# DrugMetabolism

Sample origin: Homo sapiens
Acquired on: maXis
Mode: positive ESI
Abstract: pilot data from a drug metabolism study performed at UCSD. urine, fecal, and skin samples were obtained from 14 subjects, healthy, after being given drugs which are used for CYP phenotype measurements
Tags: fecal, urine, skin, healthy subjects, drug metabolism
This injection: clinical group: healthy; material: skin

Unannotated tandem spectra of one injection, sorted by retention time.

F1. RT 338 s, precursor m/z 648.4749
87.0353: 4
99.0744: 5
108.0810: 15
115.0678: 5
117.0867: 26
137.1023: 12
157.1176: 6
166.1243: 11
175.1300: 29
204.1550: 4
215.1448: 4
224.1665: 4
233.1752: 14
234.1705: 4
262.1955: 8
291.2153: 7
337.0570: 3
337.1040: 100
338.1078: 11
425.3040: 4
483.3505: 3
645.4224: 4
645.4939: 4

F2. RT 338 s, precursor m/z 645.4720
87.0372: 17
99.0741: 31
101.0918: 12
108.0788: 46
115.0685: 7
117.0866: 100
118.0881: 13
137.1025: 25
157.1217: 19
159.1364: 8
166.1218: 25
173.1112: 8
175.1297: 82
176.1288: 13
195.1479: 10
204.1541: 14
224.1651: 9
233.1732: 31
251.1853: 6
291.2188: 22
337.1041: 27
425.3174: 7
483.3486: 6
642.4505: 15
643.3591: 12
643.4718: 60
643.5934: 9
645.4686: 15

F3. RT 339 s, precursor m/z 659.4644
81.0246: 39
99.0751: 34
117.0858: 93
157.0988: 31
175.1310: 51
186.1207: 100
187.1294: 20
206.1382: 26
215.1442: 53
233.1698: 43
244.1639: 71
247.8281: 23
267.1758: 47
273.1877: 73
331.2239: 20
380.2472: 35
389.2524: 45
401.2179: 24
409.2659: 20
438.2858: 21
447.2941: 25
467.3071: 22
496.3336: 33
563.3680: 37
656.4348: 20
656.5311: 22
657.4512: 44
657.4922: 89

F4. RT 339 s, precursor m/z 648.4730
87.0385: 13
99.0740: 14
101.0926: 6
108.0808: 40
115.0693: 10
117.0866: 61
137.1020: 23
157.1197: 14
166.1252: 16
175.1299: 42
176.1334: 9
195.1454: 5
204.1527: 7
215.1631: 6
231.1576: 4
233.1726: 24
234.1815: 4
291.2169: 8
309.2255: 6
337.1037: 100
338.1091: 10
349.2575: 8
367.2629: 4
425.3064: 4
505.3349: 4
645.3917: 4
645.4612: 11
646.4712: 5

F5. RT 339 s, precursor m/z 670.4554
111.0749: 3
115.0720: 3
175.0986: 3
175.1484: 3
203.1010: 3
244.1664: 4
355.0744: 3
389.2502: 4
389.3000: 3
401.2150: 5
405.2609: 4
423.3599: 4
447.2901: 5
449.3012: 4
505.3330: 3
512.4262: 4
666.5191: 4
666.7776: 5
667.3627: 3
667.4522: 63
667.5219: 5
667.7860: 56
668.1251: 46
668.4530: 19
668.5279: 8
668.5731: 4
668.7995: 4
670.4570: 100

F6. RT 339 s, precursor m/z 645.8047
87.0364: 10
99.0764: 13
101.0910: 17
108.0807: 48
115.0687: 28
117.0860: 100
118.0869: 6
135.0960: 8
137.1011: 33
157.1187: 23
166.1242: 22
173.1157: 5
174.1185: 6
175.1295: 63
195.1445: 11
204.1508: 14
233.1746: 33
262.1974: 11
291.2142: 22
337.1039: 47
349.2556: 5
367.2705: 8
407.2976: 7
425.3113: 6
425.3360: 6
487.3665: 6
642.4540: 9
643.4753: 31

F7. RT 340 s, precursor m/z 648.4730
87.0389: 7
99.0748: 10
101.0894: 6
108.0810: 32
115.0699: 12
117.0862: 50
118.0907: 4
137.1023: 18
146.1068: 3
157.1178: 7
159.1344: 5
166.1239: 17
175.1302: 42
176.1325: 4
195.1464: 7
204.1534: 10
224.1649: 6
231.1617: 3
233.1727: 20
234.1754: 5
262.1905: 5
291.2153: 11
309.2240: 5
337.1038: 100
338.1106: 9
425.3107: 3
645.4571: 13
646.4609: 6

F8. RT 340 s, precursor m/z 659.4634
99.0751: 62
115.0722: 30
117.0861: 79
157.0977: 29
157.1157: 24
175.1307: 58
186.1221: 100
215.1420: 74
233.1714: 36
244.1659: 53
247.8260: 64
267.1780: 24
273.1842: 24
302.2089: 37
305.1543: 26
325.2208: 23
331.2115: 23
371.2414: 26
380.2414: 37
389.2523: 50
409.2656: 50
438.2901: 61
447.2932: 47
466.8047: 24
467.3069: 41
496.3280: 38
505.3331: 24
657.4893: 77

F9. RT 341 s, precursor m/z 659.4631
81.0248: 47
99.0740: 37
115.0700: 29
117.0855: 54
175.1294: 17
186.1214: 77
215.1427: 56
228.8141: 35
233.1724: 32
244.1646: 29
247.8290: 20
273.1865: 42
302.2078: 17
313.1970: 22
371.2454: 16
380.2451: 31
389.2527: 18
409.2658: 17
438.2869: 41
438.7863: 26
447.2910: 41
467.3051: 39
496.3352: 20
505.3411: 19
525.3481: 25
563.3782: 26
621.4149: 19
657.4924: 100

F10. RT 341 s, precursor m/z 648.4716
87.0376: 14
99.0743: 12
101.0901: 7
108.0809: 25
115.0702: 15
117.0852: 38
133.0790: 4
137.1021: 15
157.1165: 12
166.1250: 11
175.1300: 36
186.1210: 5
195.1450: 6
204.1506: 8
233.1732: 25
234.1759: 4
251.1843: 3
262.1945: 8
291.2163: 9
337.1046: 100
338.1077: 17
349.2537: 4
367.2692: 4
483.3554: 4
541.4062: 3
645.4573: 6

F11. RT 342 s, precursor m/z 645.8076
87.0369: 11
99.0741: 14
101.0898: 9
108.0804: 28
115.0720: 17
117.0864: 58
137.1018: 14
145.1219: 3
157.1188: 5
158.1221: 3
159.1351: 4
166.1250: 21
175.1304: 44
176.1324: 3
195.1469: 7
204.1517: 8
224.1682: 5
231.1463: 4
233.1734: 24
291.2126: 7
303.1541: 4
310.2282: 3
337.1043: 32
367.2750: 3
425.3094: 5
483.3545: 4
541.4111: 3
643.4737: 100

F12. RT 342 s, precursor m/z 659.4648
99.0751: 17
101.0891: 17
115.0697: 25
117.0878: 25
157.1021: 27
175.1295: 26
186.1203: 72
214.1346: 21
215.1431: 23
233.1790: 17
244.1645: 50
247.8279: 35
267.1765: 17
273.1820: 52
325.2220: 29
371.2352: 17
379.2395: 24
389.2519: 40
409.2617: 41
438.2839: 40
445.2798: 20
447.3059: 28
467.3101: 39
496.3318: 20
506.3463: 18
554.3751: 18
621.4189: 19
657.4868: 100

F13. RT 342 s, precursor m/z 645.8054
87.0392: 14
99.0755: 34
101.0903: 8
108.0800: 48
115.0698: 22
117.0858: 75
118.0910: 5
135.0983: 5
137.1043: 26
157.1211: 13
166.1250: 27
175.1303: 81
176.1350: 6
195.1454: 11
204.1501: 20
224.1690: 7
231.1575: 7
233.1730: 41
262.1960: 6
291.2148: 16
337.1036: 37
349.2575: 4
367.2689: 7
425.3154: 9
483.3573: 7
541.3873: 6
643.3602: 4
643.4749: 100

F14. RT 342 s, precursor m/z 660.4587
99.0777: 31
115.0722: 47
117.0856: 43
175.1293: 37
185.1089: 33
186.1207: 56
215.1425: 31
233.1702: 44
244.1662: 53
247.8286: 26
267.1742: 58
273.1852: 51
302.2028: 27
351.7301: 26
380.2461: 32
387.2352: 33
389.2458: 34
409.2651: 38
438.2873: 50
447.2949: 62
467.3023: 47
496.3254: 47
505.3368: 28
525.3459: 27
563.3818: 29
621.4141: 40
657.4874: 100
658.4909: 33

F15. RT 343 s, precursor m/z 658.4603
81.0234: 70
101.0896: 36
115.0700: 65
117.0861: 100
156.0902: 36
157.1089: 34
175.1296: 61
185.1100: 31
186.1229: 40
215.1427: 77
228.8162: 34
233.1727: 45
244.1572: 45
247.8289: 55
273.1896: 66
380.7416: 34
389.2494: 56
409.2678: 42
438.2845: 55
447.2960: 65
467.8150: 31
496.3332: 71
505.3318: 31
525.8477: 44
621.4277: 37
655.4422: 81
656.4538: 53
658.4626: 36

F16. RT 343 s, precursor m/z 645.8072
87.0376: 19
99.0746: 21
101.0910: 9
108.0808: 47
115.0706: 28
117.0859: 82
118.0863: 8
137.1034: 58
157.1198: 13
166.1240: 35
173.1187: 9
175.1308: 100
176.1343: 10
195.1468: 15
204.1527: 16
231.1533: 7
233.1740: 53
234.1740: 11
262.1946: 7
291.2145: 33
292.2156: 6
309.2240: 8
337.1022: 39
349.2525: 7
367.2645: 6
407.2966: 7
599.4408: 7
643.4703: 60

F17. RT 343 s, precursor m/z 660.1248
81.0248: 36
99.0744: 22
117.0868: 22
157.1007: 28
175.1302: 38
186.1184: 50
233.1758: 23
244.1654: 25
247.8288: 64
248.1605: 23
267.1784: 26
273.1906: 23
305.8687: 27
371.2367: 27
380.2475: 27
389.2523: 23
409.2652: 22
409.7597: 22
438.2821: 27
447.2923: 36
467.3040: 34
467.8069: 25
496.3282: 41
505.3317: 33
525.3516: 31
525.8502: 22
563.3881: 24
657.4890: 100

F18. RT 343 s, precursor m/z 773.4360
157.1153: 3
175.1308: 3
337.1020: 24
338.1053: 8
455.3511: 4
459.3235: 100
460.3245: 30
461.3364: 8
769.4355: 5
769.5554: 4
770.5311: 5
770.6024: 3
771.5575: 9

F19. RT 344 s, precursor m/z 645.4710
87.0367: 34
99.0763: 16
108.0807: 53
115.0705: 30
117.0858: 100
137.1036: 31
157.1193: 15
166.1247: 16
173.1126: 5
175.1303: 63
176.1369: 5
195.1451: 8
203.1292: 4
204.1547: 15
233.1729: 37
234.1789: 11
262.1900: 14
291.2172: 16
337.1059: 10
349.2590: 7
351.2068: 4
367.2704: 5
368.2788: 4
425.3184: 8
642.4540: 6
643.3589: 6
643.4672: 26
645.4654: 8

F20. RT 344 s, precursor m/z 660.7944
99.0746: 30
117.0862: 56
175.1304: 45
185.1152: 32
186.1216: 56
233.1715: 65
247.8300: 92
267.1748: 63
351.2271: 36
371.2422: 35
380.2428: 51
380.7427: 33
389.2525: 78
409.2634: 87
409.7711: 36
438.2868: 50
438.7841: 37
447.2921: 50
467.3027: 51
467.8144: 55
487.3174: 30
496.3298: 71
496.8329: 49
505.3330: 33
525.8478: 45
621.4200: 39
657.4896: 100
658.4926: 54

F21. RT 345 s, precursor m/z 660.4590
81.0242: 36
108.0810: 44
117.0872: 100
186.1196: 55
215.1451: 51
233.1706: 50
244.1634: 69
247.8290: 58
248.1621: 61
267.1714: 43
305.8720: 69
331.2283: 34
351.2287: 34
380.2477: 36
389.2497: 33
409.2683: 50
438.2815: 63
438.7877: 32
447.2918: 41
467.3021: 60
468.3140: 32
496.8314: 39
505.3376: 29
525.3470: 31
546.3697: 33
657.4907: 93
658.4896: 55
660.4658: 68

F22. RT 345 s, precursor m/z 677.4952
99.0731: 8
117.0858: 8
137.1027: 8
157.1201: 4
175.1306: 9
195.1447: 4
233.1721: 8
291.2180: 4
337.1046: 43
338.1093: 4
365.1368: 100
366.1427: 18
367.1374: 7
674.4227: 4
674.4914: 4
674.5297: 4
675.4225: 6
675.4859: 8

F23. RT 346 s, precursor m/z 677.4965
101.0903: 5
108.0796: 12
115.0708: 5
117.0875: 11
133.0832: 4
137.1042: 9
157.1178: 5
175.1295: 17
204.1513: 4
233.1791: 12
291.2162: 4
337.1024: 46
338.1091: 10
349.2616: 4
365.1370: 100
366.1413: 20
674.3907: 3
674.4395: 4
675.3723: 4
675.4397: 7

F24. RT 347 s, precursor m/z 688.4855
81.0235: 9
99.0762: 7
115.0690: 14
117.0856: 33
157.1024: 11
175.1276: 32
177.1141: 7
186.1224: 48
215.1424: 31
233.1686: 14
244.1667: 22
273.1786: 10
302.2069: 8
302.7092: 14
360.2471: 8
387.2355: 7
389.2476: 28
447.2939: 13
505.3385: 14
563.3817: 11
564.3751: 7
619.3986: 9
621.4208: 6
685.4382: 6
685.4788: 17
685.5217: 10
686.4510: 100
686.9544: 85

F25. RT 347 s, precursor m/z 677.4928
87.0393: 5
99.0757: 6
108.0802: 15
115.0708: 4
117.0860: 14
137.1029: 13
157.1161: 4
166.1228: 6
175.1288: 15
204.1513: 12
233.1736: 14
262.1977: 7
291.2146: 6
337.1040: 42
338.1086: 11
365.1348: 100
366.1405: 21
674.4926: 4
675.4461: 13
677.4832: 4

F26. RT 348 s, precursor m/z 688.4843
81.0275: 7
87.0381: 5
99.0748: 7
117.0870: 11
157.0966: 9
175.1294: 17
186.1198: 14
214.1366: 5
215.1365: 8
233.1711: 9
244.1642: 16
272.1819: 5
273.1848: 10
331.2271: 6
387.2321: 5
389.2444: 9
426.1521: 4
445.2752: 8
447.2910: 11
505.3354: 7
506.3390: 4
563.3806: 7
622.4209: 5
679.4570: 5
685.4818: 13
686.4495: 100
686.9526: 72
688.4843: 5

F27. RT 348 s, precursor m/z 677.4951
87.0395: 5
99.0750: 8
101.0908: 3
108.0812: 21
115.0714: 6
117.0846: 22
137.1018: 15
157.1211: 4
166.1245: 12
175.1290: 29
176.1300: 4
195.1416: 4
204.1521: 12
233.1722: 28
251.1833: 3
262.1962: 5
291.2164: 7
337.1040: 41
338.1060: 7
349.2644: 5
365.1353: 100
366.1382: 29
425.3071: 5
674.4472: 3
675.4762: 6
677.4987: 3

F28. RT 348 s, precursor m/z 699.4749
89.0552: 2
101.0494: 2
133.0824: 2
165.1573: 2
167.1079: 2
186.1222: 2
196.1312: 2
214.1317: 2
215.1457: 3
216.1774: 2
262.1410: 2
273.1842: 6
309.1311: 2
338.1117: 2
408.2513: 2
416.7697: 2
431.3095: 2
505.3423: 3
586.2853: 2
668.4488: 2
679.4519: 3
679.5029: 2
696.4876: 3
696.9945: 5
697.4838: 9
697.5166: 8
697.9716: 3
699.4783: 100

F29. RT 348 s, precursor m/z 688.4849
115.0694: 14
117.0858: 14
157.0999: 12
157.1180: 7
175.1314: 16
177.1088: 6
185.1146: 9
186.1213: 16
215.1445: 5
233.1743: 17
244.1664: 13
273.1866: 12
291.2115: 6
302.2103: 7
313.1971: 5
389.2491: 9
390.2531: 6
445.2639: 7
447.2908: 12
503.3131: 7
505.3371: 9
563.3770: 11
621.4196: 10
680.4756: 6
685.4789: 12
686.4525: 100
686.5291: 6
686.9509: 70

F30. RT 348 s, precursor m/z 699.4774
117.0847: 2
157.0977: 2
175.1306: 4
186.1216: 5
194.0660: 2
210.1167: 2
291.1817: 3
331.7374: 2
333.1901: 2
349.1900: 2
370.3417: 3
408.2273: 2
423.3688: 3
457.3086: 2
462.3761: 2
505.3238: 2
519.1987: 2
562.3644: 2
592.3723: 2
602.3684: 2
633.4720: 3
695.4606: 3
695.5223: 2
696.4865: 5
696.9963: 6
697.4653: 8
697.5806: 5
699.4752: 100

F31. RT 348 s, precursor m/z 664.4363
87.0362: 4
99.0739: 9
117.0859: 10
133.0852: 5
137.0993: 5
157.1007: 8
166.1275: 4
175.1283: 12
186.1211: 9
228.8161: 5
233.1666: 7
267.1741: 7
273.1906: 6
331.2197: 5
365.1432: 5
380.2439: 5
409.2689: 5
409.7689: 11
438.7872: 5
447.2827: 5
467.3073: 7
525.3505: 9
554.8781: 7
622.4162: 5
661.4576: 7
662.3671: 4
662.4443: 17
664.4382: 100

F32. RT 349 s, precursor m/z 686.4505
99.0748: 28
101.0887: 19
115.0689: 43
117.0875: 36
157.1171: 29
175.1287: 17
185.1151: 34
186.1204: 39
214.1335: 30
215.1445: 40
233.1736: 14
243.1575: 20
244.1713: 24
273.1816: 32
291.2069: 15
302.2075: 19
360.2480: 20
389.2483: 15
447.2933: 36
503.3238: 15
561.3618: 16
563.3743: 16
621.4161: 18
683.4229: 17
683.4611: 15
683.9712: 16
684.4396: 21
686.4539: 100

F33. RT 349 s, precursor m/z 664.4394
87.0362: 11
99.0734: 15
101.0901: 11
115.0698: 10
117.0879: 35
137.1031: 12
157.1024: 15
157.1171: 17
175.1317: 30
186.1211: 13
233.1779: 13
302.2045: 11
351.2181: 11
351.7221: 16
380.7564: 10
400.2610: 12
409.2652: 18
409.7650: 10
447.2976: 13
467.3057: 11
496.3350: 15
497.3408: 10
526.3484: 12
661.3539: 9
661.4641: 19
661.9675: 13
662.4323: 18
664.4363: 100

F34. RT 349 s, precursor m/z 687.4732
81.0228: 20
101.0922: 23
115.0704: 31
116.0783: 16
117.0851: 43
157.1006: 23
175.1278: 34
185.1156: 42
186.1211: 64
187.1229: 16
214.1377: 32
215.1425: 46
233.1696: 25
243.1568: 19
244.1636: 72
272.1797: 18
273.1863: 46
302.2118: 17
389.2606: 18
447.2878: 18
505.3347: 22
561.3635: 17
563.3851: 16
677.4523: 19
679.4711: 21
684.4573: 46
684.9570: 53
685.4695: 100

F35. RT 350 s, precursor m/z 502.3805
108.0781: 9
115.0675: 10
115.1081: 36
117.0843: 22
118.0483: 9
119.0916: 9
121.1572: 13
152.1115: 11
159.0996: 9
167.0987: 13
173.1509: 17
175.1295: 46
191.1395: 9
197.1491: 8
233.1716: 16
235.2038: 10
261.1075: 9
291.2169: 12
292.2146: 17
346.1898: 10
405.3537: 18
427.3409: 62
431.2572: 11
439.3555: 12
461.3377: 12
499.3161: 16
499.3918: 100
500.3942: 64

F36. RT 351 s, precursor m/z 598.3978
89.0532: 3
90.0590: 2
99.0363: 3
125.1287: 2
133.0772: 3
166.0878: 3
170.1131: 2
177.1069: 2
310.3334: 2
348.2368: 2
355.2970: 2
402.7939: 2
411.3614: 2
421.3489: 2
424.3603: 4
433.3013: 2
453.9996: 2
515.3894: 4
543.3926: 2
579.5344: 2
587.4017: 2
595.3988: 7
595.4777: 4
595.9018: 3
595.9431: 3
596.4285: 5
596.4900: 6
598.3956: 100

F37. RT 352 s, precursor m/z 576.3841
133.0808: 4
144.0765: 2
168.1016: 2
175.1234: 2
177.1065: 2
203.1780: 2
210.1049: 2
261.1125: 5
262.1087: 2
265.1423: 3
269.2445: 2
276.1533: 3
295.2703: 2
299.1731: 2
332.2243: 2
337.1004: 9
338.1107: 3
339.1152: 2
365.1301: 4
445.2398: 2
562.4970: 3
565.9018: 2
573.3210: 2
573.4211: 9
573.9034: 3
574.3666: 3
574.4216: 8
576.3832: 100

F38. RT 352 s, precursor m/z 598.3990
89.0528: 5
99.1156: 4
211.1531: 4
217.1221: 5
232.1171: 3
258.1327: 4
267.0875: 4
293.2476: 4
298.1588: 3
365.1398: 6
407.3828: 4
421.3447: 5
423.3618: 3
426.8564: 4
428.3585: 4
433.3091: 4
440.3429: 4
487.3190: 4
515.3873: 6
579.3680: 3
595.3531: 3
595.4190: 9
595.4660: 4
595.4951: 4
595.9086: 5
596.3837: 7
596.4653: 7
598.3978: 100

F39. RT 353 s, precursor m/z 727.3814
337.1034: 100
338.1075: 22
413.2673: 3

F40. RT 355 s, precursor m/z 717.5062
99.0758: 39
101.0932: 19
115.0715: 20
117.0854: 68
157.1068: 23
175.1278: 39
185.1151: 40
186.1233: 100
206.1361: 24
215.1424: 59
233.1755: 25
235.1578: 18
243.1579: 32
244.1645: 82
273.1799: 31
302.2034: 34
331.2211: 40
389.2520: 43
447.2930: 35
448.2912: 27
503.3244: 21
505.3383: 41
563.3743: 34
621.4196: 49
679.4648: 40
714.5023: 23
715.4706: 26
715.5324: 34

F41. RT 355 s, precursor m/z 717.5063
81.0258: 30
99.0744: 27
101.0895: 26
115.0662: 21
117.0866: 75
157.0989: 32
157.1206: 20
175.1314: 56
185.1137: 32
186.1225: 100
215.1410: 81
233.1710: 32
244.1630: 66
273.1863: 29
302.2079: 39
302.7096: 19
331.2194: 15
389.2523: 37
390.2570: 14
429.2817: 16
447.2877: 37
505.3367: 44
507.3390: 14
563.3786: 38
621.4118: 29
679.4571: 17
715.4532: 17
715.5316: 33

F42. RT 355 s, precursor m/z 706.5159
87.0384: 15
99.0742: 17
101.0905: 12
108.0805: 52
115.0716: 32
117.0859: 51
137.1039: 27
157.1186: 21
159.1360: 9
166.1244: 17
175.1294: 53
195.1445: 17
204.1519: 49
231.1557: 8
232.1627: 9
233.1733: 98
262.1935: 42
291.2169: 40
291.7198: 10
365.1339: 100
366.1348: 27
367.2610: 13
465.3298: 9
483.3530: 9
702.9487: 20
703.4503: 17
703.5250: 18
704.5358: 18

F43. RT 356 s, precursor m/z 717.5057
81.0238: 28
89.0526: 21
99.0748: 26
101.0902: 20
115.0701: 39
117.0869: 36
156.0927: 22
157.1175: 36
175.1326: 41
185.1139: 37
186.1214: 100
215.1422: 82
233.1732: 44
243.1565: 38
244.1632: 43
255.1521: 19
273.1867: 39
302.2108: 25
331.2295: 40
389.2498: 52
447.2906: 48
505.3350: 41
563.3792: 29
621.4092: 35
679.4616: 21
713.9827: 27
714.4823: 21
715.5333: 51

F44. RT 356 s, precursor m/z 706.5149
99.0729: 7
101.0895: 30
108.0807: 33
115.0691: 18
117.0861: 62
133.0801: 8
137.1021: 68
157.1190: 33
166.1258: 19
175.1299: 81
176.1337: 9
195.1460: 13
204.1525: 45
215.1630: 13
233.1728: 56
234.1696: 8
262.1922: 24
291.2141: 31
291.7180: 11
309.2320: 7
349.2590: 6
365.1340: 100
366.1375: 16
367.2658: 15
425.3148: 8
702.9514: 8
703.5291: 25
704.5326: 19

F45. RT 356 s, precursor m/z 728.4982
117.0834: 2
145.1145: 2
157.1227: 2
172.1043: 2
206.1385: 2
244.1635: 3
261.1338: 3
268.2063: 2
306.9974: 3
309.1895: 2
337.1043: 7
338.1074: 3
389.2566: 2
415.3564: 5
424.3583: 2
441.2775: 2
447.2933: 4
487.3395: 2
562.5920: 2
661.5279: 2
679.4722: 3
690.1400: 2
724.9604: 3
725.5231: 9
726.0173: 5
726.4763: 2
726.5262: 8
728.4980: 100

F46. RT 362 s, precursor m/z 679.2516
117.0864: 4
337.1038: 50
338.1085: 10
365.1347: 100
366.1393: 21
367.1485: 3
675.4618: 3
677.4611: 7

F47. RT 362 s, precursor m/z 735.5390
87.0396: 19
99.0748: 12
108.0798: 37
115.0712: 25
117.0863: 81
137.1024: 73
157.1216: 11
166.1244: 41
173.1122: 14
175.1295: 100
195.1440: 14
204.1524: 37
215.1591: 12
224.1705: 11
233.1745: 85
262.1958: 45
291.2194: 19
337.1111: 11
349.2531: 17
367.2646: 11
368.2762: 15
378.2763: 12
425.3156: 17
465.3430: 13
732.5135: 15
732.5674: 25
733.4741: 12
733.5382: 43

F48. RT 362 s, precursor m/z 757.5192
81.0246: 2
117.0854: 3
137.1016: 3
181.0708: 2
193.1356: 2
204.1507: 2
273.1856: 3
291.9374: 2
311.2127: 2
313.2023: 2
331.2056: 2
337.1041: 2
347.2355: 3
401.2546: 2
417.2374: 2
427.3784: 2
445.2352: 3
447.2865: 3
563.3911: 3
720.0938: 2
720.1527: 2
753.5098: 2
754.5010: 4
755.0421: 10
755.4810: 2
755.5372: 5
755.6000: 4
757.5154: 100

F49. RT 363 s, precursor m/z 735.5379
87.0389: 8
99.0739: 20
101.0897: 15
108.0811: 31
115.0681: 23
117.0850: 57
137.1031: 65
157.1175: 27
159.1356: 9
166.1247: 18
175.1298: 100
176.1333: 10
195.1456: 26
204.1516: 56
233.1731: 100
234.1767: 10
262.1952: 46
291.2181: 49
291.7141: 10
309.2275: 10
320.2362: 12
320.7377: 9
349.2553: 11
367.2684: 16
425.3098: 18
599.4382: 8
733.5047: 10
735.5359: 9

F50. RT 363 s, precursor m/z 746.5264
99.0742: 27
115.0728: 20
117.0847: 53
157.1021: 66
175.1310: 70
185.1111: 28
186.1221: 75
206.1395: 23
214.1298: 33
215.1443: 100
233.1695: 37
244.1618: 57
273.1866: 61
302.2054: 62
302.7021: 27
331.2189: 52
389.2498: 43
447.2949: 47
448.3049: 23
505.3351: 57
561.3605: 21
563.3779: 37
621.4219: 49
677.4462: 27
679.4688: 33
737.4971: 37
743.0004: 26
743.5142: 20

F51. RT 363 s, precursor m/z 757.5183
108.0818: 2
117.0852: 4
157.0989: 2
175.1300: 4
185.1266: 1
187.1278: 1
207.1083: 1
230.1347: 1
233.1749: 2
243.1713: 1
293.7006: 1
337.1048: 1
365.1455: 2
418.2924: 2
445.2223: 1
447.2867: 1
563.3691: 3
654.4351: 1
737.5429: 1
746.5370: 1
753.4816: 3
753.5815: 1
754.5082: 2
754.5522: 2
755.0378: 3
755.4703: 1
755.5374: 4
757.5173: 100
